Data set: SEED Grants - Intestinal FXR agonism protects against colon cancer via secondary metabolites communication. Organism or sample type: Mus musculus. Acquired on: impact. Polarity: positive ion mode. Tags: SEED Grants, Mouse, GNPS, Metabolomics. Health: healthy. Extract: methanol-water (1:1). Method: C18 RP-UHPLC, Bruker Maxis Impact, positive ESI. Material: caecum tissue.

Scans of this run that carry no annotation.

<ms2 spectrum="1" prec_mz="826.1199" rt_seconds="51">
<MZ>146.0598 188.0706 189.0738 205.0965 540.0056 622.0290 623.0326 624.0302</MZ>
<RelativeIntensity>3 28 3 8 3 100 13 3</RelativeIntensity>
</ms2>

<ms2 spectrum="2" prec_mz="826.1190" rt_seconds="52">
<MZ>146.0600 188.0706 189.0722 205.0972 540.0095 622.0282 623.0319 624.0333</MZ>
<RelativeIntensity>2 29 3 8 1 100 12 2</RelativeIntensity>
</ms2>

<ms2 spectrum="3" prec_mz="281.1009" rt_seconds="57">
<MZ>98.0970 103.0632 107.0508 115.0963 119.0349 120.0796 132.0446 136.0627 137.0454 137.0635 142.0617 153.1027 156.0207 158.0776 162.0417 162.0670 163.0379 166.0457 166.0831 168.1129 178.0392 179.1126 181.0746 181.1312 187.0875 192.0771 193.0646 196.0596 198.0728 198.1123 200.0688 201.0459 224.0916 224.1439 225.2123 248.1636</MZ>
<RelativeIntensity>5 5 7 6 10 25 5 100 5 8 6 5 7 5 51 9 8 5 9 8 6 5 5 5 10 6 4 5 5 5 5 8 6 5 5 4</RelativeIntensity>
</ms2>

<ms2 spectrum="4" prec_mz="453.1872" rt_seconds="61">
<MZ>101.0459 101.0579 118.0730 130.0653 146.0597 183.1503 188.0701 195.1147 196.0732 196.1109 200.0749 205.0995 223.0749 225.0871 228.1015 229.0955 230.0797 231.1115 236.0999 239.1142 246.1019 273.1201 277.0779 284.0994 290.1188 299.0180 304.1102 305.1302 308.1798 309.1337 318.1292 319.1306 320.1103 333.1116 435.1921 436.2287</MZ>
<RelativeIntensity>8 9 10 30 8 10 100 8 10 8 9 16 9 9 10 8 13 8 9 9 8 13 10 14 9 8 9 9 10 13 10 11 9 9 9 9</RelativeIntensity>
</ms2>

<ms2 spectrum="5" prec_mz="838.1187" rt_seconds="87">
<MZ>144.0838 145.0827 168.0696 173.1105 188.0599 217.0965 218.0976 226.0775 292.0867 295.1634 321.1437 385.0963 401.1174 452.1229 503.2087 504.2120 505.4529 560.1273 622.0287 623.0314 624.0685 708.2314 711.1665 725.6917 737.2751 786.0867</MZ>
<RelativeIntensity>14 6 4 7 6 25 5 5 4 4 5 4 4 5 4 5 4 4 100 9 4 4 4 5 4 5</RelativeIntensity>
</ms2>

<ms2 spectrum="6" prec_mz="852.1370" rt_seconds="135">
<MZ>124.0648 137.0573 148.0839 158.0983 177.0529 203.1075 204.0894 214.0858 215.0907 231.1116 232.1189 233.1194 241.0863 325.1420 333.1167 341.1281 343.0918 345.1380 386.1247 455.9817 486.2152 527.0625 568.1021 605.0323 605.6368 622.0278 623.0390 665.6301 682.9410 689.5076 695.9074 715.6193 731.2471 789.3796 834.1653 848.1598</MZ>
<RelativeIntensity>9 6 8 37 7 9 6 52 7 100 24 11 6 9 10 8 7 7 7 7 6 6 8 6 11 76 8 8 7 11 6 7 9 9 6 6</RelativeIntensity>
</ms2>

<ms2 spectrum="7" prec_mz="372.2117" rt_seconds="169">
<MZ>93.0483 95.0697 98.0974 110.0724 111.0769 112.1133 113.1164 114.0554 120.0817 140.1031 148.0755 156.0773 160.0578 163.0394 171.0751 183.1825 201.1272 211.1793 212.1843 214.1658 215.1431 223.0802 227.1390 229.1282 239.1748 246.1423 250.0554 252.0582 268.1350 273.1447 297.1653 324.2269 325.2310 326.2389 352.2303 370.2328</MZ>
<RelativeIntensity>6 3 26 42 4 100 9 5 6 4 3 16 7 3 5 5 6 37 4 4 5 4 4 3 4 4 3 3 5 22 3 27 5 6 4 36</RelativeIntensity>
</ms2>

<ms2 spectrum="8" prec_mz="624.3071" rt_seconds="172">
<MZ>290.9264 331.9537 351.9624 393.9707 413.9744 415.9716 455.9878 475.9926 477.9901 540.0062 541.0092 558.0168 622.0286</MZ>
<RelativeIntensity>1 2 1 3 2 1 2 3 5 12 1 5 100</RelativeIntensity>
</ms2>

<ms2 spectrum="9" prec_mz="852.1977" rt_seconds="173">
<MZ>101.0859 109.0301 132.1050 159.0883 185.1737 195.0741 207.0624 211.1053 214.1196 215.1344 231.1714 232.1695 238.0882 261.1338 297.1110 343.1198 351.0067 377.1434 430.1166 449.1995 505.1949 512.6608 530.1413 535.1110 540.0071 596.2121 621.9659 622.0300 623.0323 624.0555 717.3397 724.3386 730.3101 795.3068 834.2879 837.3945</MZ>
<RelativeIntensity>4 4 4 4 4 5 6 4 4 7 67 12 5 4 7 4 4 6 5 5 4 5 4 5 4 4 5 100 10 4 5 5 4 6 5 5</RelativeIntensity>
</ms2>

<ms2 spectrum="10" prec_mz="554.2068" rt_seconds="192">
<MZ>84.0830 102.0530 110.0690 129.1034 131.0501 140.0689 143.1211 164.1089 175.1163 176.0668 182.0959 183.1027 184.1057 184.1643 189.1063 211.1030 215.1410 249.1293 251.1463 260.0968 265.1115 271.1036 272.1286 275.1266 309.1376 329.1066 340.1368 355.0666 379.1154 418.1151 450.1521 458.1996 486.2060 504.6980 531.9412 534.1715</MZ>
<RelativeIntensity>7 5 6 6 4 5 7 4 6 5 11 100 20 4 5 5 9 4 4 4 5 4 6 4 4 5 5 4 4 4 4 4 4 4 4 4</RelativeIntensity>
</ms2>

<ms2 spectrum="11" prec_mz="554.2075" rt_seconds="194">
<MZ>84.0889 104.0560 136.0749 145.0618 148.0816 155.0871 156.0762 165.0546 174.0636 181.0984 182.0963 183.1018 184.0766 184.1046 185.0981 188.0722 195.0711 197.1196 204.1345 205.0882 209.1063 217.0782 233.1118 247.1045 261.1397 296.1355 298.1411 303.1579 315.0941 330.1095 345.2017 380.6866 415.1586 428.7275 477.2236 495.2093</MZ>
<RelativeIntensity>4 3 6 3 3 3 3 3 3 4 18 100 3 18 3 4 3 11 3 3 3 3 3 3 3 3 3 3 3 3 3 3 3 2 3 3</RelativeIntensity>
</ms2>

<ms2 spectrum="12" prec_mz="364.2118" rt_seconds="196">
<MZ>96.0415 98.0572 98.1048 99.0625 100.0124 120.0810 121.0298 122.9956 129.1024 130.0660 131.0852 143.1158 145.0850 165.0453 166.0873 166.1243 169.1350 173.1281 181.0829 183.1041 189.9702 191.0661 197.1203 201.0520 209.1029 210.1484 216.0985 238.1316 242.1540 262.0983 267.1679 285.0657 301.1725 305.2065 346.2023 364.2122</MZ>
<RelativeIntensity>5 6 6 5 5 10 6 7 5 14 6 5 5 5 6 5 8 7 6 5 5 5 7 5 6 5 5 7 7 7 5 5 6 5 8 100</RelativeIntensity>
</ms2>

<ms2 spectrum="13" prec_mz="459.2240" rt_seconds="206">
<MZ>110.0705 112.1133 120.0833 130.0660 136.0740 144.0793 146.0612 149.0093 156.0763 158.0957 159.0952 166.0848 168.0796 170.0680 173.1274 181.0634 185.1076 209.1347 210.0934 213.1034 223.1058 227.1535 230.1572 239.0970 255.1429 274.0754 280.0981 294.1001 298.1911 308.1482 316.1636 329.1255 351.0885 367.1737 401.2022 432.1118</MZ>
<RelativeIntensity>27 18 11 8 10 14 9 8 9 13 17 12 12 9 9 9 100 9 10 13 7 9 13 8 10 9 7 8 15 9 9 11 12 10 10 8</RelativeIntensity>
</ms2>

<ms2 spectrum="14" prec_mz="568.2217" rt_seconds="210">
<MZ>182.0937 183.1016 196.1116 197.1181 198.1213 199.1217</MZ>
<RelativeIntensity>1 2 12 100 14 1</RelativeIntensity>
</ms2>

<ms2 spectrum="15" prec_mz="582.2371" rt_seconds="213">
<MZ>110.0741 120.0820 129.1026 130.0481 156.0786 157.0930 175.1178 180.0975 187.1062 195.1044 196.1131 197.1188 198.1235 199.0694 210.0950 210.1274 211.1337 212.1389 213.1234 216.1390 217.0517 250.1507 314.1805 315.1988 338.1668 391.1301 425.1161 456.2728</MZ>
<RelativeIntensity>1 2 1 1 1 1 1 1 2 1 4 22 1 2 1 12 100 16 2 1 1 1 1 1 1 1 1 3</RelativeIntensity>
</ms2>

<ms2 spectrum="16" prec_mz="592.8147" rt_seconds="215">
<MZ>102.0579 105.0714 120.0797 129.1024 130.0854 138.1387 167.0841 173.1301 177.0658 177.1128 183.1037 184.1072 185.1615 197.1179 201.1253 211.1355 215.1386 217.0875 226.1228 227.1218 247.1405 251.1089 270.1090 287.1366 300.1546 321.1464 350.1277 360.1510 397.2013 403.1538 413.6711 503.1456 508.2279 510.2100 518.2325 532.1652</MZ>
<RelativeIntensity>11 9 10 11 12 10 10 12 9 9 16 9 10 100 13 10 24 11 11 13 9 19 10 13 11 14 9 10 9 9 9 9 9 9 13 10</RelativeIntensity>
</ms2>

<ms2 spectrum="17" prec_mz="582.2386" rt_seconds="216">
<MZ>195.1032 196.1136 197.1178 198.1215 210.1264 211.1340 212.1384</MZ>
<RelativeIntensity>1 4 16 2 9 100 15</RelativeIntensity>
</ms2>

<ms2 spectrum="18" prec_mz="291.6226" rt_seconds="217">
<MZ>95.0863 99.0587 106.0722 126.0868 132.0496 137.0458 146.0586 148.0397 148.0694 150.0829 157.0551 158.0589 167.0715 170.0901 174.0869 182.0941 183.1022 184.1075 185.1142 195.1094 196.1114 197.1168 198.1221 204.1073 211.1040 211.1325 212.1035 212.1409 213.1152 213.1413 214.1256 215.1208 220.1321 225.1221 229.1418 240.1172</MZ>
<RelativeIntensity>4 7 25 5 5 7 8 9 7 4 4 4 6 4 5 5 9 11 4 4 15 100 22 11 6 35 10 8 6 5 11 4 4 6 13 4</RelativeIntensity>
</ms2>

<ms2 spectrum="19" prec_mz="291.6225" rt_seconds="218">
<MZ>81.0710 98.0544 106.0722 128.0531 132.0435 136.0727 148.0745 157.0527 166.0717 172.0392 172.0835 175.1094 182.0934 183.1059 184.1096 189.0628 191.0731 194.0939 195.1015 196.0772 196.1092 197.1181 198.1256 200.1242 210.1226 211.1343 212.1401 213.1135 213.1508 214.1238 215.1210 223.1202 226.1190 229.1432 244.0941 261.0431</MZ>
<RelativeIntensity>6 7 22 5 6 3 5 3 3 4 3 3 4 7 4 3 3 3 6 5 16 100 13 4 4 32 8 9 5 12 4 3 3 11 4 3</RelativeIntensity>
</ms2>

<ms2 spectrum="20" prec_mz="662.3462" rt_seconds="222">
<MZ>129.1044 130.0510 175.1191 183.1110 187.1066 190.0905 194.0822 200.1359 201.1216 219.1134 229.1186 237.1314 261.1277 268.1280 275.1443 285.1714 286.1390 287.1364 293.1285 294.1409 304.1315 328.2207 357.1776 358.1756 369.1753 378.2102 385.1075 387.1851 392.1872 418.1770 468.2383 477.2656 532.2433 543.2827 550.2632 564.2633</MZ>
<RelativeIntensity>8 6 7 7 100 7 6 8 25 10 25 8 7 7 10 7 6 7 6 7 8 6 7 7 11 7 6 12 6 6 7 6 17 7 6 8</RelativeIntensity>
</ms2>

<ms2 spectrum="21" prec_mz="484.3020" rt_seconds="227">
<MZ>97.1019 110.0708 120.0800 139.1087 154.0484 156.0755 157.0755 163.1116 175.1188 177.0729 180.0999 181.0855 181.1248 182.0981 183.1031 184.1026 187.1479 192.0660 211.1439 219.0623 223.0649 227.1800 255.1369 309.2201 314.1233 324.1335 353.1221 371.0779 374.2192 393.1803 420.2773 438.2952 439.3061 440.2919 466.2813 484.3027</MZ>
<RelativeIntensity>4 13 3 3 3 16 3 3 5 4 3 3 3 28 100 12 3 3 3 3 3 3 5 3 3 3 3 3 3 4 3 24 6 3 9 74</RelativeIntensity>
</ms2>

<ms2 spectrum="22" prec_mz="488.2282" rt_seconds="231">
<MZ>181.0869 182.0960 183.1025 184.1059</MZ>
<RelativeIntensity>1 11 100 14</RelativeIntensity>
</ms2>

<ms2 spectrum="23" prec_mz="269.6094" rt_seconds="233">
<MZ>93.0579 119.0762 120.0765 121.0791 130.0540 131.0631 133.0489 144.0839 156.0118 166.0783 167.0793 169.0431 170.0664 171.1070 177.0355 180.0796 182.0701 182.0936 183.1023 184.1082 185.1174 193.0827 198.0626 199.0770 199.1455 205.0940 211.1389 214.1231 217.0701 225.1052 233.1578 237.1447 241.0957 245.1873 246.1322 261.0302</MZ>
<RelativeIntensity>7 9 6 8 6 6 7 7 7 27 13 5 13 5 5 8 5 27 100 39 15 5 6 45 6 5 7 5 5 15 5 5 5 6 5 6</RelativeIntensity>
</ms2>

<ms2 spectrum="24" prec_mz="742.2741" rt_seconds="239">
<MZ>111.0438 120.0804 121.0840 124.0504 130.0850 178.0623 189.0877 197.1214 201.1244 210.1280 211.1337 212.1395 213.1343 214.1536 285.1523 301.1464 310.1353 323.1851 327.1120 329.1893 342.6526 371.1620 420.1020 437.2077 438.2107 440.2885 441.2866 536.3049 561.0993 567.1398 617.3484 663.7899 704.3398 734.7206 740.3749 740.4254</MZ>
<RelativeIntensity>1 2 1 1 2 1 1 1 1 10 100 18 1 1 1 1 2 1 1 1 1 1 1 1 1 1 1 1 1 1 1 1 1 1 1 2</RelativeIntensity>
</ms2>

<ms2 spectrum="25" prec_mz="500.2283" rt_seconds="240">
<MZ>196.1116 197.1183 198.1213</MZ>
<RelativeIntensity>10 100 13</RelativeIntensity>
</ms2>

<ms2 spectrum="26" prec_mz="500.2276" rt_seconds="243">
<MZ>182.0940 196.1117 197.1180 198.1211</MZ>
<RelativeIntensity>1 11 100 12</RelativeIntensity>
</ms2>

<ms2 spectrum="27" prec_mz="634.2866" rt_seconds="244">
<MZ>120.0763 179.0916 182.0960 183.1022 184.1068 185.1156 195.1034 196.1085 197.1173 206.0964 207.1035 208.1050 224.1064 225.1137 226.1143 237.1147 249.1129 250.1147 256.1265 291.1189 292.1280 309.1324 310.1334 327.1460 328.1472 329.1640 344.1517 345.1555 346.1575 514.2471 515.2627 538.2390 539.2423 572.3166 580.2458 616.2812</MZ>
<RelativeIntensity>2 4 12 100 14 2 5 4 13 10 72 10 11 88 19 9 19 4 3 4 3 20 3 5 2 3 7 31 7 7 2 6 4 2 2 5</RelativeIntensity>
</ms2>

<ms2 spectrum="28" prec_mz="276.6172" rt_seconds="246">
<MZ>77.0425 83.1080 99.0643 108.0891 119.0687 119.0905 124.0879 128.1051 134.0629 135.0422 143.9984 145.0611 151.0858 169.0882 171.1049 173.0537 182.0980 183.1019 183.1446 184.1071 184.1344 189.1003 194.1253 195.0663 197.1166 198.1234 199.1139 203.0830 219.0871 219.1829 223.1061 235.0956 237.1325 272.1408 274.1770 274.2177</MZ>
<RelativeIntensity>6 5 5 4 4 4 4 5 4 5 5 4 5 9 4 4 19 100 4 16 4 4 4 4 24 12 4 6 4 5 4 4 4 12 5 4</RelativeIntensity>
</ms2>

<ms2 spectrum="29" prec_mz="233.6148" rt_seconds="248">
<MZ>81.0692 106.0649 113.1102 116.0508 120.0437 130.0612 135.0437 138.0542 144.0452 145.0522 146.0620 155.0730 156.0434 160.0779 162.0605 163.0675 164.0614 166.0754 167.0793 177.0750 181.0869 182.0624 182.0939 183.1030 184.1057 196.0466 196.1252 197.1165 198.1209 199.0699 204.1277 208.0616 208.1032</MZ>
<RelativeIntensity>3 7 3 4 4 3 3 4 7 4 4 3 3 3 3 4 4 25 3 7 11 3 15 100 6 3 3 18 7 7 3 4 3</RelativeIntensity>
</ms2>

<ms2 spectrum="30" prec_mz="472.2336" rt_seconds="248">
<MZ>182.0961 183.1024 184.1057</MZ>
<RelativeIntensity>10 100 14</RelativeIntensity>
</ms2>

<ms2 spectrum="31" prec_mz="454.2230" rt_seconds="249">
<MZ>110.0725 147.1151 157.0892 167.0711 182.0960 183.1024 184.1070 187.0635 197.1188 211.0663 224.1312 226.1356 235.0805 246.0800 248.1284 249.0901 250.1188 253.0415 271.1147 273.1623 294.0658 307.1363 311.0982 312.2115 337.1387 351.1823 352.1862 361.1331 361.1941 369.2061 370.1953 374.1200 377.0746 390.2402 417.1051 440.1505</MZ>
<RelativeIntensity>2 1 2 4 10 100 14 1 3 1 2 1 1 1 2 2 1 1 2 2 1 1 2 2 2 4 2 1 2 2 1 1 1 1 2 1</RelativeIntensity>
</ms2>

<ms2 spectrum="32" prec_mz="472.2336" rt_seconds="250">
<MZ>182.0961 183.1025 184.1057</MZ>
<RelativeIntensity>13 100 12</RelativeIntensity>
</ms2>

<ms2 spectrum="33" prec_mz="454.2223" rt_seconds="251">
<MZ>84.0878 97.0951 107.0844 110.0697 117.0587 129.0970 135.1163 137.0292 144.0867 145.1022 156.0754 159.0701 182.0945 183.1026 184.1074 195.1202 197.1219 203.1039 211.1108 229.1193 243.0768 253.0975 266.9460 269.1358 281.2488 303.1108 314.1785 328.1288 333.1805 351.1846 371.1256 373.1951 433.1542 437.2496 451.2906 452.3078</MZ>
<RelativeIntensity>7 8 9 25 7 11 10 7 12 11 19 8 16 100 20 9 9 7 8 8 7 10 7 7 7 7 7 7 11 16 7 8 9 8 12 13</RelativeIntensity>
</ms2>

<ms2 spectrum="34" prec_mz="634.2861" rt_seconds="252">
<MZ>110.0729 180.1034 181.0933 182.0956 183.1024 184.1061 195.1050 196.1080 207.1013 208.1060 209.1139 211.0949 211.1338 224.1027 225.1135 226.1179 237.1122 248.1029 249.1126 255.1231 309.1389 327.1467 329.1224 344.1492 345.1552 346.1582 347.1659 472.2366 514.2375</MZ>
<RelativeIntensity>1 2 1 4 39 8 2 1 16 4 1 2 2 2 19 2 1 1 3 1 4 2 2 10 100 21 2 1 1</RelativeIntensity>
</ms2>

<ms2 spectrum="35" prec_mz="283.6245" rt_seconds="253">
<MZ>103.0560 117.0743 119.0746 156.0832 158.0948 174.0940 182.0938 183.1054 184.1077 195.1022 196.1105 197.1180 198.1198 210.1233 211.1352 212.1390 213.1406 214.1205 232.1257</MZ>
<RelativeIntensity>1 1 4 1 2 2 3 7 1 1 11 100 16 2 15 7 2 2 2</RelativeIntensity>
</ms2>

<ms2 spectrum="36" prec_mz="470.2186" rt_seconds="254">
<MZ>182.0953 183.1025 184.1062</MZ>
<RelativeIntensity>17 100 11</RelativeIntensity>
</ms2>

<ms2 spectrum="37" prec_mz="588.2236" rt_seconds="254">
<MZ>183.1037 195.0984 196.1106 197.1174 210.1292 211.1340 212.1373 213.1425 284.1214 296.1516 315.1540 461.2547 462.2612 463.2674 506.2505 507.2625 509.2354 558.0152 569.2892 570.2212 571.2172</MZ>
<RelativeIntensity>2 1 2 4 12 100 22 2 2 2 1 2 8 3 10 2 1 1 1 3 2</RelativeIntensity>
</ms2>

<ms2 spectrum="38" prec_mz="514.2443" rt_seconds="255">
<MZ>196.1112 197.1187 198.1207 210.1271 211.1337 212.1371 253.1079 480.2050 481.2094 514.2447</MZ>
<RelativeIntensity>2 9 1 11 100 14 1 1 2 2</RelativeIntensity>
</ms2>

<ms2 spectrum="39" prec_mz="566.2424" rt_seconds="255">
<MZ>194.0980 195.1032 196.1102 197.1179 210.1270 211.1338 212.1373 276.0689 277.0752 278.0769 440.2806</MZ>
<RelativeIntensity>1 7 7 4 11 100 13 1 10 2 2</RelativeIntensity>
</ms2>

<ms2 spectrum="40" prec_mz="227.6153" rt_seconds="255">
<MZ>89.0018 91.0525 92.0576 105.0335 106.0642 116.0525 129.0594 132.0436 134.0616 140.0586 143.0737 144.0466 144.0766 146.0617 149.9893 152.1085 157.0939 163.0256 165.0696 165.1308 166.0766 167.0821 168.0740 171.1006 172.0413 180.0783 181.0877 182.0980 183.1024 184.1082 185.1153 190.1254 198.0668 199.0704 200.0827 217.0620</MZ>
<RelativeIntensity>3 4 3 4 4 9 5 3 3 7 3 5 3 3 3 3 3 3 9 3 21 9 9 3 7 5 13 12 100 17 3 3 4 12 3 3</RelativeIntensity>
</ms2>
